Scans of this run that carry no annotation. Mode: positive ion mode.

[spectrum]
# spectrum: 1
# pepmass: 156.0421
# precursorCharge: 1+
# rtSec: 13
mass/charge	height
72.937	58.2
90.948	22.6
113.964	100.0
114.966	6.3
115.964	13.5
131.974	33.6
156.042	7.8

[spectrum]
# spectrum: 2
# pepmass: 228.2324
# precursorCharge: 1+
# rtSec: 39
mass/charge	height
84.960	9.4
187.916	6.5
200.918	11.5
210.951	10.9
228.232	100.0

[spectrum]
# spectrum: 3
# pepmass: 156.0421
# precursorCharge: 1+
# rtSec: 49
mass/charge	height
72.937	64.9
90.948	21.4
113.964	100.0
114.966	6.7
115.964	5.9
131.974	35.0

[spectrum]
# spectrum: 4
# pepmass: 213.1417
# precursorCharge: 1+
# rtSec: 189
mass/charge	height
84.960	12.8
88.076	8.7
88.952	4.5
90.903	12.4
125.986	5.7
129.048	10.4
131.930	65.9
141.001	11.6
145.043	10.9
149.940	100.0
167.951	4.9
172.956	31.0
195.131	7.9
213.142	33.4

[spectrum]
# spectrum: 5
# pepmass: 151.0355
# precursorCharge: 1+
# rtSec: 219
mass/charge	height
70.942	46.9
70.958	10.3
71.941	9.4
71.952	31.9
88.952	16.6
111.968	100.0
112.966	9.9
129.979	29.5

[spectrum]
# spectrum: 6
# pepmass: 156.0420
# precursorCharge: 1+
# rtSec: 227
mass/charge	height
56.965	14.3
72.937	64.9
90.948	22.8
113.964	100.0
114.966	6.6
115.964	6.4
131.974	33.2

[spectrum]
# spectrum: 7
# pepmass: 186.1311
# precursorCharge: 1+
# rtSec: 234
mass/charge	height
61.011	14.9
75.027	4.5
79.021	8.0
84.960	100.0
86.956	4.4
88.022	31.5
93.037	16.8
98.986	16.0
102.970	16.4
104.908	5.9
116.997	17.4
121.966	39.1
125.986	4.5
135.008	4.1
143.997	4.1
144.982	19.3
163.002	7.3
163.115	14.5

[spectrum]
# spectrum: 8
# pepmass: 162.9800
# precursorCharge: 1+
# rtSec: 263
mass/charge	height
80.931	7.6
80.945	10.9
82.014	27.6
84.960	5.8
100.024	100.0
105.034	17.7
116.966	15.1
118.035	31.5
121.958	42.3
123.040	25.2
139.982	48.0
140.030	18.2
140.972	4.2
141.051	7.3

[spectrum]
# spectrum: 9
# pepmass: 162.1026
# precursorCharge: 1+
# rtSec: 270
mass/charge	height
80.932	4.4
80.945	5.9
82.014	26.7
100.024	100.0
116.966	8.2
118.035	29.2
121.958	22.3
123.040	23.9
139.982	25.7
140.030	12.5
141.051	6.7

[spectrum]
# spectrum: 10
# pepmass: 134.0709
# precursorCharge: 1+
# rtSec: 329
mass/charge	height
56.965	4.6
62.024	11.5
71.029	71.9
78.037	4.2
80.996	5.7
88.022	6.0
89.002	11.9
90.001	100.0
91.001	30.7
94.045	30.1
97.009	5.5
98.007	9.4
99.006	43.6
100.006	7.0
101.011	4.9
106.065	4.4
113.017	19.9
114.016	13.0
119.957	17.6
134.071	70.3

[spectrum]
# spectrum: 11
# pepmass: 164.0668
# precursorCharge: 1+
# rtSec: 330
mass/charge	height
84.960	100.0
102.970	12.3
125.986	9.6
142.967	17.2
143.997	6.0

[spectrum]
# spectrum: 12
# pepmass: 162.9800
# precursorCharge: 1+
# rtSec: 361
mass/charge	height
80.932	11.8
82.014	30.2
100.024	100.0
113.964	5.5
116.966	4.2
118.035	26.1
121.958	57.0
122.071	5.1
123.040	25.9
139.969	7.5
139.982	14.9
140.030	8.9
140.973	10.8
141.051	9.3

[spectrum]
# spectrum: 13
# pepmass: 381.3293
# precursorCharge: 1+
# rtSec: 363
mass/charge	height
61.045	5.2
105.117	6.1
129.048	8.0
142.114	7.4
145.043	11.0
244.986	7.1
381.329	100.0

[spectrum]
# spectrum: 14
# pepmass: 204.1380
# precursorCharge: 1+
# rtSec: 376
mass/charge	height
72.937	8.4
113.964	100.0
121.958	10.7
131.974	28.4
154.990	26.4
204.138	28.1

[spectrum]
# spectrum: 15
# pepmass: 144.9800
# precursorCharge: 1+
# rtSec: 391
mass/charge	height
62.929	22.0
103.956	13.3
121.966	100.0
122.019	4.7
144.982	17.3

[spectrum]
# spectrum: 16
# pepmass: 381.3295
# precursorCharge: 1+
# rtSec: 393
mass/charge	height
80.948	4.0
129.048	21.8
145.043	26.7
152.950	4.1
177.005	4.2
313.233	4.8
381.329	100.0

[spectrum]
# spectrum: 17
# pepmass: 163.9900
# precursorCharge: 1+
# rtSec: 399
mass/charge	height
80.931	4.6
82.014	29.4
83.061	4.4
100.024	100.0
105.034	8.5
113.964	7.0
118.035	30.2
121.958	17.8
123.040	32.8
123.955	9.7
140.972	9.1
141.051	10.9

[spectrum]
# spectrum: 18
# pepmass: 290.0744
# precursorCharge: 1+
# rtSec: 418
mass/charge	height
84.960	7.3
100.039	5.7
125.997	9.5
150.994	6.6
163.018	11.3
166.969	5.8
265.043	25.4
267.058	100.0
290.075	32.8

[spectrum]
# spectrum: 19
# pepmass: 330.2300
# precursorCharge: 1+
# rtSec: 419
mass/charge	height
58.941	6.0
93.061	5.7
136.062	6.3
153.004	32.4
171.014	100.0
223.118	7.9
224.897	9.8
239.113	13.9
242.906	8.2
284.885	6.6
293.853	7.0
307.212	10.3

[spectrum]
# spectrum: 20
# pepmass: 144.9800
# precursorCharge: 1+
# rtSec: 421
mass/charge	height
62.929	19.5
103.955	15.2
121.966	100.0
144.982	16.4

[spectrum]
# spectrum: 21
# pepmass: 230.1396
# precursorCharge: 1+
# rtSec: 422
mass/charge	height
55.901	4.9
148.087	13.7
230.141	100.0

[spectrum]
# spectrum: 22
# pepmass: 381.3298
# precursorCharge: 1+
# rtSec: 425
mass/charge	height
61.886	1.9
80.948	2.9
125.944	2.1
129.048	23.6
130.104	2.3
131.027	2.8
145.042	17.8
363.319	4.7
381.330	100.0

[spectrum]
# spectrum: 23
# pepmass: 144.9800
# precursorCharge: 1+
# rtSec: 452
mass/charge	height
62.929	21.6
103.956	18.6
121.966	100.0
144.982	14.7

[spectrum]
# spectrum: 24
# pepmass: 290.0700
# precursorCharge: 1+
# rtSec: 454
mass/charge	height
80.948	5.6
121.029	7.8
125.998	7.2
150.993	9.1
163.018	13.6
166.970	12.2
167.034	7.5
197.042	7.5
222.002	9.3
265.043	30.2
267.058	100.0
290.074	47.8

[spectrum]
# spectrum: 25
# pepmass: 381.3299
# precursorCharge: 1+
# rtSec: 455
mass/charge	height
65.923	1.6
129.048	15.4
140.089	1.7
145.043	16.4
155.124	1.8
212.221	2.0
216.919	2.1
220.194	2.2
363.320	3.8
381.330	100.0

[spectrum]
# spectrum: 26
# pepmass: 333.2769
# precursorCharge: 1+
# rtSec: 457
mass/charge	height
60.078	4.0
70.974	4.8
84.960	52.8
86.925	4.3
89.060	6.4
246.853	25.0
269.869	7.9
333.277	100.0

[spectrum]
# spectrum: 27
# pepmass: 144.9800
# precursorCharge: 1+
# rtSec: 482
mass/charge	height
62.930	23.0
103.956	21.0
121.966	100.0
144.982	13.0

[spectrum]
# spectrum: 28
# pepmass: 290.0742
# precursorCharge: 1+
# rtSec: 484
mass/charge	height
121.028	7.3
125.997	7.0
139.922	7.5
150.993	4.0
151.040	4.3
151.123	6.4
197.045	5.4
242.247	4.5
265.043	24.4
267.059	100.0
290.075	47.8

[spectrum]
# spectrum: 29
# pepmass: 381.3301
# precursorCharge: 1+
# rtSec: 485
mass/charge	height
53.017	1.3
80.948	1.5
129.048	12.8
145.043	19.2
166.884	2.1
190.203	1.7
200.945	1.6
347.287	1.8
363.320	6.8
365.302	1.8
381.329	100.0

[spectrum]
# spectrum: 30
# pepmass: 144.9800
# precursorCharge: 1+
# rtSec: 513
mass/charge	height
62.929	21.6
103.956	22.0
121.966	100.0
144.982	13.8

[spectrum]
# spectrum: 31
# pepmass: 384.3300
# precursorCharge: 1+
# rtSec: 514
mass/charge	height
57.070	2.0
80.948	9.0
92.053	13.4
191.064	2.3
315.032	2.1
337.895	3.5
384.329	100.0

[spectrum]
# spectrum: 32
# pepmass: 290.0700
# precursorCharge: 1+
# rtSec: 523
mass/charge	height
121.966	23.3
125.998	17.5
139.923	6.6
144.982	5.9
150.993	4.3
151.123	7.5
163.018	8.0
166.969	5.7
249.161	4.3
265.043	27.0
267.059	100.0
287.757	4.2

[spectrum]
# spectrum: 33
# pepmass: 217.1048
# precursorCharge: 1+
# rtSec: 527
mass/charge	height
80.948	3.6
94.900	3.1
133.930	11.9
134.071	3.3
135.926	37.3
151.940	16.6
152.938	5.5
152.964	3.9
153.937	49.9
174.955	7.4
175.098	4.6
176.953	27.3
217.105	100.0

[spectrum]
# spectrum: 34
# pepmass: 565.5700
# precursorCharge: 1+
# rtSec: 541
mass/charge	height
80.925	4.7
100.994	4.4
281.295	32.6
282.278	83.6
299.306	21.2
309.326	25.2
310.310	100.0
311.313	8.3
327.336	19.6
473.369	5.3

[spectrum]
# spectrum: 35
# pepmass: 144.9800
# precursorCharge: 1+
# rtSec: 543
mass/charge	height
62.929	24.7
103.956	24.1
121.966	100.0
144.982	13.7

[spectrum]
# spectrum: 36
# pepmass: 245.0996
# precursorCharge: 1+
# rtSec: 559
mass/charge	height
50.896	4.6
75.972	5.0
102.851	6.4
105.105	5.3
162.068	6.8
163.085	5.7
163.098	19.1
186.102	7.6
203.128	6.2
245.100	100.0

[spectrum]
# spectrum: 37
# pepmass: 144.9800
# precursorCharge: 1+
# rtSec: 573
mass/charge	height
62.929	21.1
103.956	18.2
121.966	100.0
144.982	16.3

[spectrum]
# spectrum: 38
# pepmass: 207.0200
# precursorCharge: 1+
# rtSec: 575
mass/charge	height
115.964	100.0
116.972	4.8
133.975	21.9
156.991	20.8
165.114	4.0
165.991	6.3
184.001	9.2
207.018	5.1

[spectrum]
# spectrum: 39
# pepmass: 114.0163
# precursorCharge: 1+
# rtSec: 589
mass/charge	height
55.055	31.8
69.045	43.1
74.060	55.3
74.097	60.6
79.055	55.6
83.085	42.1
90.001	76.7
91.001	100.0
96.081	59.2
99.006	76.4

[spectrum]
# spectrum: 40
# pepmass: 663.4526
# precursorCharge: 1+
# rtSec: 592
mass/charge	height
57.070	32.3
59.050	6.5
115.964	9.8
117.883	5.1
127.006	5.6
223.285	5.8
327.078	32.0
344.888	5.0
365.903	5.2
383.141	46.2
439.201	49.7
495.265	100.0
496.267	11.8
551.328	57.5
607.391	23.4
647.005	6.1

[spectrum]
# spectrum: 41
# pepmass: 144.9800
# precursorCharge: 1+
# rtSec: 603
mass/charge	height
62.929	23.9
103.956	19.1
121.966	100.0
144.982	16.6

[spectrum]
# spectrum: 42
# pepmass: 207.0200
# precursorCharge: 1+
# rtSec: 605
mass/charge	height
115.964	100.0
116.973	4.1
133.975	20.8
156.991	19.1
165.991	6.2
184.002	8.8
207.017	4.6

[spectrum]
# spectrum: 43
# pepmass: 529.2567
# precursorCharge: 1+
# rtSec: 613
mass/charge	height
65.955	6.0
115.964	11.1
143.000	7.8
145.016	14.8
240.964	40.0
244.918	7.0
258.973	10.5
326.047	7.4
338.235	6.0
376.105	99.8
394.116	100.0
417.131	70.8
488.227	7.7

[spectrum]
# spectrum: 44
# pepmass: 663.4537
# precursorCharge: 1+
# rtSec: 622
mass/charge	height
52.034	5.0
57.070	12.9
59.050	8.7
115.964	6.9
192.947	6.4
280.310	6.1
327.078	36.3
382.208	7.2
383.141	41.0
439.202	54.0
495.266	100.0
551.327	42.1
607.387	21.2

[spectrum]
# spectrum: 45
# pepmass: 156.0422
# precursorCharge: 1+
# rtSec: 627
mass/charge	height
73.954	2.8
74.097	18.1
74.938	16.8
91.001	15.5
91.964	3.5
92.948	6.8
100.006	6.4
113.964	6.5
114.017	7.9
114.091	2.7
115.964	64.4
116.972	2.7
130.063	10.2
132.991	6.2
133.975	14.7
156.042	100.0

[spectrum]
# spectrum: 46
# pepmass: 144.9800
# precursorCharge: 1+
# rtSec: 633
mass/charge	height
62.930	22.2
103.956	19.1
121.966	100.0
144.982	14.8

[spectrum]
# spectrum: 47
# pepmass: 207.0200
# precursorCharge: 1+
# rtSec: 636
mass/charge	height
115.964	100.0
116.973	5.0
133.975	22.6
156.991	20.5
165.991	6.6
184.002	9.3
207.018	4.7

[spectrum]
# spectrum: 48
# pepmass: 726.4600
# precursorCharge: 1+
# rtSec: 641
mass/charge	height
53.004	5.2
59.050	29.2
303.146	6.7
307.095	7.8
685.436	100.0
686.433	11.9
716.092	7.6

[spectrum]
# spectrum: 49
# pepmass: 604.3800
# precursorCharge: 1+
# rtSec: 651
mass/charge	height
66.080	4.7
81.957	4.3
87.044	42.3
115.964	25.6
163.075	7.2
177.127	100.0
207.102	45.2
263.164	41.0
336.969	5.6
402.427	5.3
495.371	5.7

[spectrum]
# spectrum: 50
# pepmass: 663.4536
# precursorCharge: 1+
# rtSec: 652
mass/charge	height
57.070	40.4
59.050	4.0
115.964	8.8
327.078	31.6
383.141	52.5
384.144	5.4
395.826	4.2
398.447	4.4
439.203	62.8
486.790	4.1
495.266	100.0
496.270	15.5
551.326	61.4
607.394	20.8
634.990	4.8

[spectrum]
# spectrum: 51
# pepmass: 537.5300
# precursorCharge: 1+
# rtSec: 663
mass/charge	height
117.960	5.7
281.294	30.1
282.278	100.0
283.282	11.9
299.306	22.3
467.842	4.8

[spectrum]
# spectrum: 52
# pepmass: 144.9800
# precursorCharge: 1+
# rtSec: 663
mass/charge	height
62.929	21.5
103.956	20.2
121.966	100.0
144.982	14.6

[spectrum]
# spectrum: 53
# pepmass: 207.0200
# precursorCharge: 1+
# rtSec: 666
mass/charge	height
115.964	100.0
116.972	4.4
133.975	21.6
156.991	20.0
165.991	6.6
184.002	8.6
207.018	4.5

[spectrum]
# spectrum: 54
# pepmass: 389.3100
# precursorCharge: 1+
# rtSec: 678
mass/charge	height
53.048	5.0
115.964	65.5
133.975	10.2
161.908	9.1
193.203	6.5
195.055	6.9
244.961	7.0
325.978	8.5
389.314	100.0

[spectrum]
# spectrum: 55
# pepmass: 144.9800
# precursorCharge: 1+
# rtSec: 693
mass/charge	height
62.929	21.5
103.956	19.9
121.966	100.0
144.982	15.1

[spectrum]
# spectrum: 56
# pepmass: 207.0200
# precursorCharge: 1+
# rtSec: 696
mass/charge	height
115.964	100.0
116.972	4.4
133.975	22.0
156.991	20.0
165.991	6.5
184.001	9.2
207.018	5.6

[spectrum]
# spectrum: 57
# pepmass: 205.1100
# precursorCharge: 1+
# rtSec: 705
mass/charge	height
72.937	8.1
113.964	100.0
131.974	29.5
154.990	28.6
163.098	4.8
205.109	8.9

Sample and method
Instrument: Q Exactive
Run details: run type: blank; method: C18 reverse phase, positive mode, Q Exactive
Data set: ONR Primary - plasma
